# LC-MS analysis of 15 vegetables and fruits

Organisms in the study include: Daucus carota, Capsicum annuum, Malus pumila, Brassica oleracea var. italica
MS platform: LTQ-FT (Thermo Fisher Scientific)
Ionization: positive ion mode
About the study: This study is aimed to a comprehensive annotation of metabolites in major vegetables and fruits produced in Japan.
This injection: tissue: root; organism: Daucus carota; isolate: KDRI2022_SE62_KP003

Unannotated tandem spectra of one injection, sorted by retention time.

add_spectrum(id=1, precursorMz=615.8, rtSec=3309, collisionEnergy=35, mz=np.array([597.1, 486.4, 598.2, 577.6, 579.3, 607.2, 572.2, 469.9, 583.1, 277.4, 565.5, 419.2, 402.1, 296.2, 376.1, 318.1, 605.8, 366.8]), intensity=np.array([100, 97, 89, 84, 72, 67, 67, 54, 53, 53, 50, 48, 35, 34, 33, 30, 30, 29]))

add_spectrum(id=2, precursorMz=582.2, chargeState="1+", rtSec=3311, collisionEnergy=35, mz=np.array([435.1, 436.2, 453.1, 564.3, 417.2, 507.2, 565.2, 508.3, 418.2, 274.0, 389.4, 454.2, 295.1, 546.1, 350.2, 351.1, 296.1, 390.3]), intensity=np.array([100, 61, 23, 16, 11, 10, 8, 7, 7, 7, 7, 7, 6, 6, 5, 5, 4, 4]))

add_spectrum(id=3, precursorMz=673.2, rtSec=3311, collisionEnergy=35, mz=np.array([655.2, 513.2, 356.6, 544.3, 397.3, 325.0, 492.0, 221.0, 352.0, 309.0, 540.9, 609.5, 493.1, 638.8, 283.1, 199.4, 403.4, 482.2]), intensity=np.array([100, 26, 18, 16, 13, 13, 10, 10, 9, 8, 7, 6, 6, 5, 5, 4, 4, 3]))

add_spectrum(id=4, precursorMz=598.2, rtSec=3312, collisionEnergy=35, mz=np.array([466.0, 469.1, 451.0, 189.0, 580.3, 523.2, 257.2, 505.3, 274.1, 299.0, 179.2, 562.3, 415.1, 551.7, 433.4, 448.1, 312.1, 481.4]), intensity=np.array([100, 67, 67, 38, 31, 26, 14, 12, 12, 11, 10, 8, 7, 7, 7, 6, 6, 6]))

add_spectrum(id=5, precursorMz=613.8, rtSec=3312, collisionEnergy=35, mz=np.array([595.3, 596.2, 569.5, 467.2, 539.8, 385.1, 289.2, 564.3, 525.1, 345.2, 295.2, 522.1, 570.1, 577.6, 555.9, 451.2, 323.2, 217.4]), intensity=np.array([100, 74, 62, 40, 35, 25, 25, 21, 16, 16, 14, 14, 14, 13, 13, 13, 12, 11]))

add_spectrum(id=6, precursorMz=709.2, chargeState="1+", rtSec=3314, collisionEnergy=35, mz=np.array([323.2, 571.2, 553.1, 291.2, 431.3, 333.2, 613.4, 535.2, 520.8, 412.9, 690.8, 520.2, 654.3, 365.2, 448.2, 491.2, 627.5, 649.2]), intensity=np.array([100, 86, 76, 56, 38, 33, 27, 27, 25, 25, 23, 20, 19, 19, 18, 18, 16, 16]))

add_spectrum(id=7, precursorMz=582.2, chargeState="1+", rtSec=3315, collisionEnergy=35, mz=np.array([435.2, 436.1, 565.2, 453.1, 417.1, 564.2, 507.3, 274.0, 437.1, 454.2, 418.2, 295.1, 270.8, 350.1, 547.3, 520.1, 541.2, 283.3]), intensity=np.array([100, 81, 27, 23, 17, 17, 14, 11, 10, 10, 8, 6, 6, 5, 5, 5, 5, 5]))

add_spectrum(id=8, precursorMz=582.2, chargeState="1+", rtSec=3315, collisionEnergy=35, mz=np.array([437.3, 566.2, 436.1, 455.1, 418.9, 565.2, 454.0, 308.1, 283.2, 178.9, 509.4, 539.4, 438.3, 446.2, 417.1, 297.1, 547.3, 352.1]), intensity=np.array([100, 41, 30, 18, 11, 9, 8, 7, 7, 6, 6, 5, 4, 4, 3, 3, 3, 3]))

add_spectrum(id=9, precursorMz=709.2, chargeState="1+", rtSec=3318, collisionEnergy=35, mz=np.array([323.1, 571.2, 535.1, 365.2, 291.2, 553.1, 389.1, 413.2, 333.0, 431.3, 576.4, 691.2, 696.1, 623.0, 449.2, 377.2, 673.3, 260.0]), intensity=np.array([100, 46, 33, 26, 25, 21, 17, 14, 13, 13, 9, 9, 8, 8, 7, 7, 7, 6]))

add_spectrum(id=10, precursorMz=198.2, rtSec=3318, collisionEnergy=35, mz=np.array([96.9, 83.0, 121.0, 94.9, 80.9, 68.9, 106.9, 100.0, 180.1, 92.9, 114.0, 110.9, 128.0, 85.9, 66.8, 72.0, 79.0, 125.0]), intensity=np.array([100, 90, 61, 61, 59, 50, 50, 45, 38, 38, 37, 36, 31, 31, 23, 23, 23, 21]))

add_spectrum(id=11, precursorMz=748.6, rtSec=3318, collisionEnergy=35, mz=np.array([705.3, 731.2, 708.3, 338.9, 728.8, 507.1, 703.4, 617.6, 712.0, 724.8, 631.8, 687.3, 477.1, 730.5, 603.3, 710.3, 650.5, 615.1]), intensity=np.array([100, 56, 29, 26, 25, 24, 24, 18, 17, 15, 15, 14, 14, 14, 13, 12, 12, 12]))

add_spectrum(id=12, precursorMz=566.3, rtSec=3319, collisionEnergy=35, mz=np.array([388.3, 548.0, 389.3, 370.1, 491.2, 548.7]), intensity=np.array([100, 6, 6, 3, 2, 2]))

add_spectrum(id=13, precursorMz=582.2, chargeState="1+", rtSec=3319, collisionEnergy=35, mz=np.array([437.2, 566.3, 455.3, 509.3, 565.3, 308.1, 311.2, 418.9, 277.2, 576.4, 334.9, 309.2, 465.4, 570.3, 313.2, 438.1, 525.6, 295.3]), intensity=np.array([100, 24, 9, 8, 7, 7, 5, 5, 5, 4, 4, 3, 3, 3, 3, 2, 2, 2]))

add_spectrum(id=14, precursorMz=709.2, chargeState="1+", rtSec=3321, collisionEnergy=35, mz=np.array([323.2, 535.3, 571.2, 553.2, 365.1, 405.5, 303.1, 341.1, 691.4, 389.2, 315.5, 403.4, 661.0, 630.7, 578.6, 690.6, 351.1, 529.0]), intensity=np.array([100, 62, 47, 40, 22, 18, 18, 17, 16, 16, 14, 14, 14, 13, 12, 12, 11, 11]))

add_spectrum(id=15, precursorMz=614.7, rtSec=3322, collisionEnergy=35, mz=np.array([582.2, 596.2, 453.2, 485.4, 574.3, 467.3, 554.7, 299.0, 515.6, 539.1, 449.3, 313.6, 556.2, 266.3, 597.4, 389.2, 379.6, 509.8]), intensity=np.array([100, 93, 52, 48, 34, 27, 23, 20, 20, 17, 17, 17, 16, 16, 15, 14, 14, 13]))

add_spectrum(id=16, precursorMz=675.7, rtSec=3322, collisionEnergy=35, mz=np.array([657.2, 666.5, 676.0, 643.4, 494.3, 655.8, 537.4, 492.6, 644.2, 327.4, 489.1, 401.5, 619.6, 309.1, 356.3, 387.1, 505.4, 659.5]), intensity=np.array([100, 45, 34, 30, 29, 26, 25, 23, 21, 21, 17, 17, 17, 15, 15, 14, 14, 14]))

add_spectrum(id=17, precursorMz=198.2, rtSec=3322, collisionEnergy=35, mz=np.array([96.8, 83.0, 107.0, 121.0, 95.0, 81.0, 92.8, 68.9, 180.1, 100.0, 110.9, 114.0, 128.1, 124.9, 78.9, 86.0, 71.9, 66.9]), intensity=np.array([100, 82, 63, 54, 51, 48, 42, 39, 35, 34, 33, 33, 30, 27, 26, 20, 16, 14]))

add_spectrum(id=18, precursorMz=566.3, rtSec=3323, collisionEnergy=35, mz=np.array([388.2, 389.4, 548.4, 509.3, 418.9, 309.2]), intensity=np.array([100, 9, 5, 4, 3, 2]))

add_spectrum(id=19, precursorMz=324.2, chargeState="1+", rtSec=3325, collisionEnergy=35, mz=np.array([268.1, 212.1]), intensity=np.array([100, 3]))

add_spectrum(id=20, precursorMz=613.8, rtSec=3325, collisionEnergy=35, mz=np.array([595.2, 567.5, 483.9, 521.3, 449.6, 281.0, 550.0, 453.6, 564.5, 249.2, 467.3, 536.1, 275.1, 591.7, 605.1, 553.1, 289.9, 234.1]), intensity=np.array([100, 79, 44, 35, 29, 28, 26, 23, 22, 22, 21, 20, 19, 18, 17, 16, 15, 15]))

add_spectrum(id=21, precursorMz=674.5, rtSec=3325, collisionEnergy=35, mz=np.array([602.0, 592.1, 638.1, 659.8, 522.0, 316.2, 656.4, 371.3, 530.0, 421.1, 626.1, 642.9, 641.9, 416.3, 630.4, 464.4, 620.0, 402.5]), intensity=np.array([100, 50, 35, 32, 30, 24, 22, 20, 20, 17, 16, 16, 15, 14, 14, 13, 12, 11]))

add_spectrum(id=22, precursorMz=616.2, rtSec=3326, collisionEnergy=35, mz=np.array([461.1, 598.2, 538.6, 597.2, 469.3, 583.7, 487.1, 291.2, 503.4, 454.1, 599.3, 323.1, 406.8, 589.0, 486.2, 464.2, 431.6, 571.1]), intensity=np.array([100, 14, 13, 12, 12, 10, 10, 9, 8, 7, 7, 7, 7, 6, 6, 6, 5, 5]))

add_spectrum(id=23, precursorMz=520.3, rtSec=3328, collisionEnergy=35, mz=np.array([219.1, 201.1, 485.1, 503.3, 373.2, 237.0, 445.0, 502.3, 448.4, 493.1, 489.8, 311.1, 391.3, 254.7, 253.2, 203.1, 457.3, 379.3]), intensity=np.array([100, 96, 50, 43, 39, 34, 29, 25, 24, 24, 19, 18, 18, 17, 16, 16, 15, 15]))

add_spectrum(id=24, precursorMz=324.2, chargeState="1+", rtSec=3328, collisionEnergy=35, mz=np.array([268.1, 212.1]), intensity=np.array([100, 3]))

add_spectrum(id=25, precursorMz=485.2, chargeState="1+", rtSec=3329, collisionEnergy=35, mz=np.array([467.3, 237.0, 449.2, 201.2, 219.1, 193.1, 221.2, 466.7, 381.1, 327.1, 413.0, 404.9, 263.6, 203.1, 441.3, 468.3, 470.6, 150.7]), intensity=np.array([100, 83, 77, 52, 45, 37, 33, 31, 27, 27, 22, 21, 21, 19, 18, 16, 16, 14]))

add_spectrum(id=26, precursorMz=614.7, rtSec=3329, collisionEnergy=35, mz=np.array([596.2, 579.0, 582.0, 597.3, 485.1, 467.3, 564.2, 435.2, 605.4, 485.9, 416.1, 570.4, 571.5, 453.5, 561.3, 184.7, 441.6, 554.5]), intensity=np.array([100, 60, 45, 37, 35, 32, 29, 27, 26, 23, 22, 19, 19, 18, 16, 16, 12, 10]))

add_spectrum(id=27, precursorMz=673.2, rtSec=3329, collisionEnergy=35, mz=np.array([655.5, 637.3, 653.3, 505.4, 493.0, 375.8, 537.4, 638.4, 459.4, 614.5, 673.4, 391.2, 328.2, 501.4, 511.4, 513.3, 626.6, 525.8]), intensity=np.array([100, 68, 60, 49, 45, 40, 38, 35, 34, 31, 29, 25, 25, 24, 19, 17, 16, 14]))

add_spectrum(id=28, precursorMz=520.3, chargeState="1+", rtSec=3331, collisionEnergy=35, mz=np.array([219.2, 485.0, 237.0, 373.2, 201.1, 502.4, 466.9, 476.3, 505.4, 281.4, 484.0, 503.4, 405.1, 254.8, 202.9, 327.1, 508.0, 449.3]), intensity=np.array([100, 80, 79, 78, 49, 48, 43, 26, 24, 20, 19, 19, 19, 18, 17, 15, 15, 14]))

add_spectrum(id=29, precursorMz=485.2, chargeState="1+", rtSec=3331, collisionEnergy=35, mz=np.array([467.2, 219.1, 237.2, 449.2, 201.1, 431.0, 309.3, 423.4, 405.3, 413.0, 345.2, 321.1, 203.3, 359.2, 273.1, 147.1, 145.0, 313.2]), intensity=np.array([100, 74, 54, 50, 38, 24, 15, 14, 14, 13, 13, 10, 9, 9, 9, 8, 8, 8]))

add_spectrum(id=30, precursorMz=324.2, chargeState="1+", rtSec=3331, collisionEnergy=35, mz=np.array([268.1, 212.0]), intensity=np.array([100, 3]))

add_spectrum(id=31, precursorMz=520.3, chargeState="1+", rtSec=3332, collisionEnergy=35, mz=np.array([503.3, 220.1, 468.0, 237.3, 201.2, 400.9, 509.8, 430.7, 202.2, 432.4, 391.2, 299.1, 461.2, 334.4, 374.2, 486.5, 364.3, 440.0]), intensity=np.array([100, 53, 33, 32, 32, 27, 26, 22, 21, 20, 19, 17, 16, 14, 13, 12, 12, 10]))

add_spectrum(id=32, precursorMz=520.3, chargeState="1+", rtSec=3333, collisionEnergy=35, mz=np.array([219.1, 485.1, 201.2, 237.1, 449.0, 502.1, 373.1, 503.3, 466.9, 163.1, 159.1, 344.7, 457.2, 484.3, 203.1, 445.3, 460.3, 462.3]), intensity=np.array([100, 76, 58, 55, 32, 26, 25, 18, 18, 17, 16, 12, 11, 10, 10, 8, 7, 7]))

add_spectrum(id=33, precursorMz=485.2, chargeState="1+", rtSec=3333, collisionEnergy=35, mz=np.array([219.2, 237.1, 467.1, 449.0, 201.1, 405.3, 431.2, 381.3, 159.1, 363.2, 327.3, 144.9, 413.2, 203.2, 427.0, 271.2, 153.1, 397.4]), intensity=np.array([100, 99, 98, 80, 60, 26, 20, 14, 12, 12, 9, 9, 7, 7, 7, 6, 6, 6]))

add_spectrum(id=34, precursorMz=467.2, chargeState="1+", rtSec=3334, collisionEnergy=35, mz=np.array([201.1, 449.1, 431.2, 203.2, 219.1, 309.2, 381.4, 261.3, 423.4, 409.4, 385.0, 305.2, 237.3, 407.4, 207.3, 225.1, 173.2, 403.3]), intensity=np.array([100, 73, 23, 22, 21, 19, 17, 15, 14, 14, 11, 11, 11, 10, 10, 8, 8, 8]))

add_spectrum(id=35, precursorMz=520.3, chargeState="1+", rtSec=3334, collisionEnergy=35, mz=np.array([503.3, 486.2, 202.1, 238.3, 220.0, 218.8, 201.0, 468.2, 485.6, 477.5, 432.2, 157.8, 489.4, 466.5, 236.6, 299.1, 160.1, 467.3]), intensity=np.array([100, 82, 82, 59, 57, 46, 41, 33, 26, 25, 23, 23, 21, 18, 17, 17, 17, 17]))

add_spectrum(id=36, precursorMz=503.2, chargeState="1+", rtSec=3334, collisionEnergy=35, mz=np.array([485.5, 363.0, 396.8, 197.1, 293.9, 486.4, 467.6, 475.2, 484.3, 423.4, 479.7, 468.2, 268.1, 265.2, 417.0, 459.3, 429.0, 339.4]), intensity=np.array([100, 97, 76, 65, 63, 62, 61, 54, 42, 42, 42, 38, 37, 37, 37, 35, 34, 33]))

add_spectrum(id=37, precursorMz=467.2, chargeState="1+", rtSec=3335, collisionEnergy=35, mz=np.array([449.2, 201.1, 203.2, 431.0, 423.2, 409.2, 237.2, 147.0, 450.0, 219.2, 337.3, 159.2, 303.1, 365.4, 309.2, 217.1, 225.0, 431.6]), intensity=np.array([100, 68, 27, 22, 22, 20, 16, 16, 10, 10, 9, 9, 8, 7, 7, 7, 6, 6]))

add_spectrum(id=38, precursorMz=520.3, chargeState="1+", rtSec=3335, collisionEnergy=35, mz=np.array([486.0, 220.1, 201.1, 503.2, 468.1, 450.1, 202.1, 219.3, 267.0, 335.9, 433.2, 191.9, 203.1, 237.1, 159.0, 361.3, 258.5, 187.9]), intensity=np.array([100, 74, 61, 60, 44, 41, 39, 38, 33, 30, 28, 26, 21, 20, 18, 16, 15, 14]))

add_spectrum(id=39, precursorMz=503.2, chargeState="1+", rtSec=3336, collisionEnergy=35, mz=np.array([485.2, 398.0, 467.4, 226.8, 341.2, 457.3, 443.2, 301.3, 323.1, 415.0, 212.8, 466.8, 423.0, 383.0, 440.1, 330.2, 488.3, 378.0]), intensity=np.array([100, 84, 74, 66, 66, 62, 54, 50, 50, 47, 40, 39, 37, 37, 37, 36, 34, 33]))

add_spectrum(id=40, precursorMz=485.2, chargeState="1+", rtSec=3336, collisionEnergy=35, mz=np.array([468.1, 238.1, 450.2, 220.3, 237.1, 432.0, 219.0, 159.1, 201.0, 202.0, 469.5, 441.1, 203.3, 221.9, 191.6, 324.3, 265.0, 424.0]), intensity=np.array([100, 48, 37, 36, 26, 24, 23, 16, 14, 12, 11, 11, 10, 10, 10, 9, 8, 7]))

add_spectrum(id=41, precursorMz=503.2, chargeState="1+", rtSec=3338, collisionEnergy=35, mz=np.array([485.2, 481.6, 343.3, 402.6, 486.6, 369.3, 456.9, 323.3, 398.0, 228.2, 185.2, 475.3, 337.0, 175.0, 311.5, 429.5, 293.3, 494.1]), intensity=np.array([100, 50, 45, 43, 36, 21, 21, 20, 18, 18, 17, 16, 15, 15, 15, 14, 12, 12]))

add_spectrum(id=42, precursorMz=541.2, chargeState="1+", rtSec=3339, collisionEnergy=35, mz=np.array([497.2, 455.3, 523.1, 479.3, 467.1]), intensity=np.array([100, 22, 3, 3, 2]))

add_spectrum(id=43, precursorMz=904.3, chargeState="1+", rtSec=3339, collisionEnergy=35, mz=np.array([765.9, 323.2, 291.2, 886.2, 337.0, 529.1, 474.7, 666.5, 458.3, 748.4, 603.5, 757.4, 325.0, 604.2, 877.0, 829.1]), intensity=np.array([100, 25, 14, 13, 10, 9, 7, 6, 4, 3, 3, 3, 3, 3, 2, 2]))

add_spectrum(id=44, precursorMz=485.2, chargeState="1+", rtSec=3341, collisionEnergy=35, mz=np.array([468.3, 220.1, 237.1, 450.2, 219.1, 238.0, 202.1, 467.2, 432.0, 414.3, 423.8, 469.4, 204.3, 405.6, 163.0, 172.9, 151.2, 192.2]), intensity=np.array([100, 57, 51, 43, 40, 38, 32, 21, 17, 13, 11, 10, 9, 9, 8, 7, 7, 6]))

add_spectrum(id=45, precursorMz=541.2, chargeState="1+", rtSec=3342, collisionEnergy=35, mz=np.array([497.1, 455.3, 523.2, 483.4, 514.3, 339.2]), intensity=np.array([100, 42, 11, 4, 3, 2]))

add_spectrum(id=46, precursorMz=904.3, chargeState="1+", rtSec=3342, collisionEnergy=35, mz=np.array([766.1, 886.1, 475.0, 337.3, 529.3, 323.1, 604.1, 259.0, 590.3, 304.1, 843.5, 452.1, 854.1, 291.1, 460.4, 261.7, 706.5, 867.6]), intensity=np.array([100, 24, 15, 12, 10, 10, 7, 5, 4, 4, 4, 4, 4, 4, 3, 3, 3, 3]))

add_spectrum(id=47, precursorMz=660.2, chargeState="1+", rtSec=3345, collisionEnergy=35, mz=np.array([461.0, 323.2, 291.1, 429.2, 299.0, 199.0, 599.2, 598.6, 231.3, 295.2]), intensity=np.array([100, 27, 24, 21, 8, 5, 4, 3, 2, 2]))

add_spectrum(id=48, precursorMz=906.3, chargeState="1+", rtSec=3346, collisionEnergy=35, mz=np.array([768.0, 605.9, 468.2, 339.2, 461.1, 477.0, 393.1, 291.1, 777.0, 323.4, 606.6, 308.1, 639.1, 365.0, 288.0, 475.2, 531.2, 429.2]), intensity=np.array([100, 67, 36, 20, 15, 12, 9, 7, 5, 5, 5, 4, 3, 3, 3, 2, 2, 2]))

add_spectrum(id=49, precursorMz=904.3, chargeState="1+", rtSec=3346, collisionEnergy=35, mz=np.array([766.0, 604.0, 529.1, 475.0, 337.2, 880.8, 782.4, 452.3, 323.3, 686.1, 263.4, 674.4, 291.1, 757.3, 400.1, 461.1]), intensity=np.array([100, 18, 14, 6, 5, 4, 4, 3, 3, 3, 3, 3, 3, 2, 2, 2]))

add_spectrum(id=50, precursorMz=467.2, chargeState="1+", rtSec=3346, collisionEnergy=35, mz=np.array([450.4, 449.2, 451.4, 427.3, 430.6, 366.3, 368.3, 432.4, 458.6, 404.3, 308.3, 189.4, 285.5, 396.4, 362.9, 423.0, 339.1, 349.5]), intensity=np.array([100, 35, 30, 20, 18, 18, 18, 16, 16, 16, 14, 13, 12, 11, 11, 11, 11, 11]))

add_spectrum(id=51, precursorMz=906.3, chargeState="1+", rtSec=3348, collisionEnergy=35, mz=np.array([605.9, 768.2, 468.2, 339.2, 767.3, 393.0, 323.0, 476.9, 308.1, 460.9, 531.1, 323.8, 777.0, 887.2, 354.8, 291.2, 766.3]), intensity=np.array([100, 61, 45, 28, 13, 13, 8, 8, 6, 5, 4, 3, 3, 3, 3, 2, 2]))

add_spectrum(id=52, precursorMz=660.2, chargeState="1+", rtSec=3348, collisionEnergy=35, mz=np.array([461.1, 323.1, 291.2, 429.3, 599.0, 298.8, 199.1, 642.1]), intensity=np.array([100, 39, 28, 23, 11, 6, 6, 3]))

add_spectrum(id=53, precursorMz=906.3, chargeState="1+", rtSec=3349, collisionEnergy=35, mz=np.array([769.0, 605.9, 468.1, 768.0, 607.0, 469.2, 339.1, 340.2, 323.1, 531.9, 530.9, 291.1, 476.5, 429.4, 777.9, 394.1, 478.3, 460.5]), intensity=np.array([100, 64, 57, 49, 42, 35, 21, 13, 12, 10, 7, 6, 6, 6, 5, 5, 4, 4]))

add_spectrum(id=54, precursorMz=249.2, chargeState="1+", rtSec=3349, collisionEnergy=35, mz=np.array([172.9, 114.9, 116.8, 231.0, 174.9, 100.9, 189.0, 132.8, 207.3, 193.0, 203.0, 190.9, 171.6, 204.9, 208.1]), intensity=np.array([100, 31, 17, 14, 10, 7, 5, 4, 4, 4, 4, 3, 2, 2, 2]))

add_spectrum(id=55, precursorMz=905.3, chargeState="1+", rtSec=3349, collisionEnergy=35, mz=np.array([766.9, 765.9, 530.3, 605.1, 476.0, 529.1, 323.1, 291.1, 462.1, 887.3, 305.1, 604.2, 860.5, 726.4, 324.0, 707.4, 338.2, 756.9]), intensity=np.array([100, 37, 21, 14, 13, 12, 11, 11, 8, 6, 6, 5, 5, 4, 4, 4, 3, 3]))

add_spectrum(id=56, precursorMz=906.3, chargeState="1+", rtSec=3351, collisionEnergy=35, mz=np.array([606.0, 768.1, 468.2, 339.1, 767.1, 477.1, 393.1, 531.2, 461.1, 530.5, 323.1, 776.8, 305.1, 308.1, 291.1, 766.3, 428.9]), intensity=np.array([100, 82, 65, 24, 17, 12, 10, 9, 8, 5, 4, 3, 3, 3, 2, 2, 2]))

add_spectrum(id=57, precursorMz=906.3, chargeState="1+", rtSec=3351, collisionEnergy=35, mz=np.array([606.0, 769.0, 607.1, 768.1, 468.1, 469.2, 339.0, 340.2, 393.3, 477.1, 530.8, 777.9, 532.1, 462.0, 290.9, 308.1, 430.3, 394.3]), intensity=np.array([100, 73, 58, 56, 47, 38, 31, 24, 11, 7, 7, 7, 6, 6, 5, 4, 4, 4]))

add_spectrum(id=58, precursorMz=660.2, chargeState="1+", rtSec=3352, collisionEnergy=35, mz=np.array([461.0, 291.1, 323.1, 429.2, 599.1, 199.1, 298.9, 642.3]), intensity=np.array([100, 27, 23, 20, 9, 8, 6, 2]))

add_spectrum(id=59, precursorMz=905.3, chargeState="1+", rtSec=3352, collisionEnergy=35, mz=np.array([767.0, 766.1, 604.1, 337.0, 529.3, 605.2, 474.7, 530.2, 475.7, 586.0, 324.2, 886.9, 500.9, 488.3, 706.8, 461.3, 323.2, 373.3]), intensity=np.array([100, 30, 24, 17, 14, 10, 8, 8, 7, 7, 6, 5, 5, 5, 4, 4, 3, 3]))

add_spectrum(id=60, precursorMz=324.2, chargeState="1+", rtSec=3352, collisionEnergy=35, mz=np.array([268.1, 212.1]), intensity=np.array([100, 4]))

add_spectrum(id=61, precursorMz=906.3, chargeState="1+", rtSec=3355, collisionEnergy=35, mz=np.array([605.9, 468.1, 607.1, 767.9, 769.1, 339.1, 469.2, 531.0, 308.2, 340.1, 393.0, 476.9, 323.3, 462.1, 394.1, 639.1, 532.1, 460.6]), intensity=np.array([100, 79, 57, 53, 49, 32, 22, 13, 9, 7, 7, 6, 6, 5, 5, 4, 4, 3]))

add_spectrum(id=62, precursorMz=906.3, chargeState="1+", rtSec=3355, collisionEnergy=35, mz=np.array([608.0, 770.1, 607.0, 606.0, 470.1, 469.2, 769.0, 468.4, 339.1, 341.1, 462.0, 478.1, 292.0, 395.1, 768.1, 779.1, 394.0, 308.2]), intensity=np.array([100, 89, 51, 44, 35, 32, 32, 21, 18, 14, 12, 11, 10, 8, 8, 7, 6, 6]))

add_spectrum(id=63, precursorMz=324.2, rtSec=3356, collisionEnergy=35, mz=np.array([268.1, 212.1]), intensity=np.array([100, 3]))

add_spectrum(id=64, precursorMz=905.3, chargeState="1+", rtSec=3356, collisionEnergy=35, mz=np.array([766.9, 766.0, 530.0, 323.3, 474.9, 887.2, 529.1, 462.0, 605.1, 629.1, 337.1, 338.1, 896.5, 748.9, 886.4, 309.4, 523.4, 304.3]), intensity=np.array([100, 45, 31, 26, 20, 17, 15, 12, 11, 11, 10, 10, 10, 10, 10, 9, 8, 7]))

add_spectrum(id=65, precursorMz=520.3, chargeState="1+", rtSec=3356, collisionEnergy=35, mz=np.array([502.4, 219.1, 237.2, 406.7, 460.1, 503.3, 467.2, 446.4, 485.4, 415.1, 477.2, 472.3, 501.6, 429.1, 439.0, 425.5, 479.0, 200.9]), intensity=np.array([100, 88, 46, 30, 30, 29, 26, 26, 23, 22, 20, 20, 19, 19, 19, 18, 18, 18]))

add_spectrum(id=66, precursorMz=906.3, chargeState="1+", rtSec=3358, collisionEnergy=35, mz=np.array([608.1, 770.1, 469.1, 470.1, 607.0, 340.1, 341.1, 468.2, 606.1, 769.0, 339.2, 870.6, 768.2, 477.8, 394.2, 872.8, 462.2, 467.5]), intensity=np.array([100, 86, 54, 54, 54, 35, 26, 24, 22, 17, 15, 14, 12, 11, 11, 10, 8, 8]))

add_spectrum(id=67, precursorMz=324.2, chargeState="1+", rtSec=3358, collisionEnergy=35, mz=np.array([268.1, 212.1]), intensity=np.array([100, 3]))

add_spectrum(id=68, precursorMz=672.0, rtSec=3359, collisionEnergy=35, mz=np.array([654.3, 354.1, 625.1, 473.1, 610.2, 224.3, 491.1, 573.1, 653.1, 585.3, 279.3, 556.5, 291.2, 407.4, 471.3, 625.9, 622.0, 494.2]), intensity=np.array([100, 96, 87, 67, 63, 44, 40, 38, 37, 31, 28, 28, 28, 28, 26, 26, 26, 26]))

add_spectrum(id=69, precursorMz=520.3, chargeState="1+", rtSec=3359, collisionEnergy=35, mz=np.array([503.3, 502.0, 502.7, 201.1, 492.4, 219.2, 484.7, 308.1, 511.8, 458.0, 281.3, 223.0, 241.2, 459.7, 474.9, 213.9, 410.1, 240.4]), intensity=np.array([100, 83, 78, 65, 61, 61, 59, 38, 36, 29, 25, 25, 24, 23, 22, 22, 21, 20]))

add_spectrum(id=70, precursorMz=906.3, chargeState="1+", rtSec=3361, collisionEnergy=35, mz=np.array([607.1, 608.1, 770.0, 768.9, 469.1, 470.3, 468.2, 894.6, 606.1, 768.0, 341.2, 885.2, 477.6, 532.2, 340.1, 478.9, 391.2, 711.5]), intensity=np.array([100, 96, 61, 55, 52, 38, 35, 33, 25, 24, 22, 18, 17, 12, 12, 11, 10, 9]))

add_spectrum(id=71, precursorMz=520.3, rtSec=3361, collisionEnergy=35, mz=np.array([219.2, 503.2, 502.3, 237.1, 484.6, 201.1, 163.1, 482.3, 254.9, 308.3, 492.5, 439.4, 494.7, 461.2, 475.4, 373.1, 164.9, 490.1]), intensity=np.array([100, 52, 51, 37, 34, 22, 21, 19, 18, 18, 15, 14, 14, 11, 11, 11, 10, 10]))

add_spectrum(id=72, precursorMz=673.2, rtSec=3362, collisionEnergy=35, mz=np.array([655.2, 517.3, 537.1, 629.1, 642.2, 493.2, 414.3, 627.4, 559.1, 637.2, 584.2, 457.2, 658.0, 505.4, 220.1, 343.3, 555.0, 573.3]), intensity=np.array([100, 70, 68, 43, 43, 40, 40, 35, 31, 30, 28, 24, 22, 21, 20, 19, 17, 16]))

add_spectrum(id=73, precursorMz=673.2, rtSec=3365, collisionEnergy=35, mz=np.array([655.0, 629.6, 553.3, 452.2, 603.1, 493.4, 637.0, 365.3, 616.3, 487.2, 347.1, 593.5, 519.2, 307.2, 508.5, 545.0, 472.5, 245.0]), intensity=np.array([100, 30, 24, 19, 19, 18, 17, 16, 13, 12, 9, 9, 8, 8, 8, 7, 7, 7]))

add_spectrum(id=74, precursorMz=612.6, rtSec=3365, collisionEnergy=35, mz=np.array([594.4, 432.4, 580.3, 491.0, 573.6, 337.1, 438.3, 319.8, 270.2, 539.6, 451.6, 457.8, 283.0, 298.3, 399.4, 245.1, 558.9, 595.5]), intensity=np.array([100, 56, 39, 30, 29, 27, 27, 20, 19, 18, 14, 13, 13, 13, 12, 12, 12, 11]))
